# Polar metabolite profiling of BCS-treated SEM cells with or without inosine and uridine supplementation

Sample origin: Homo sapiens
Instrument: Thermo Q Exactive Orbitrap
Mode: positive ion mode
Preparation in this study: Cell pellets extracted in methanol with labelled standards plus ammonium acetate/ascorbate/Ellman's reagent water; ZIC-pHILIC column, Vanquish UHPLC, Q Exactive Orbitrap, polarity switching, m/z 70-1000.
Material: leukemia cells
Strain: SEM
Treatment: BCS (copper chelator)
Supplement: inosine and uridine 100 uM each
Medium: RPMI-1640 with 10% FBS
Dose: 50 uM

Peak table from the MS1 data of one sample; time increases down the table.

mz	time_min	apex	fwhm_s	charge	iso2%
234.061	7.13	1.2e5	21	-	-
142.123	7.13	1.1e5	10	-	-
353.324	7.13	9.5e4	13	-	-
395.995	7.13	9.2e4	19	-	-
230.113	7.13	9.1e4	12	-	-
194.102	7.15	1.5e5	37	-	-
83.085	7.15	1.1e5	7	-	-
229.082	7.15	1.0e5	15	-	-
397.073	7.17	5.7e5	24	1	-
258.080	7.17	1.9e5	28	-	-
295.211	7.17	1.3e5	23	-	-
160.097	7.17	1.2e5	29	-	-
188.092	7.19	2.1e5	84	-	-
146.081	7.21	2.5e5	38	-	-
140.034	7.21	1.1e5	24	-	-
428.384	7.21	1.1e5	17	-	-
772.582	7.21	1.1e5	32	-	-
147.080	7.21	9.8e4	23	-	-
375.198	7.23	2.5e5	23	-	-
187.108	7.23	1.8e5	19	-	-
346.124	7.23	1.5e5	21	-	-
123.040	7.23	1.2e5	22	-	-
358.125	7.23	1.2e5	13	-	-
316.063	7.25	2.6e5	63	-	-
319.076	7.25	2.3e5	20	-	-
178.123	7.25	1.0e5	12	-	-
220.081	7.27	7.0e5	61	-	-
205.118	7.27	2.2e5	32	-	-
387.089	7.27	1.7e5	61	-	-
304.065	7.27	1.4e5	28	-	-
280.162	7.27	1.1e5	23	-	-
149.064	7.27	9.3e4	12	-	-
142.086	7.27	9.2e4	23	-	-
242.175	7.27	8.2e4	20	-	-
234.076	7.29	2.8e5	32	-	-
303.068	7.29	2.6e5	30	-	-
191.102	7.29	2.4e5	25	-	-
256.043	7.29	1.5e5	20	-	-
230.006	7.29	1.5e5	24	-	-
248.016	7.29	1.4e5	17	-	-
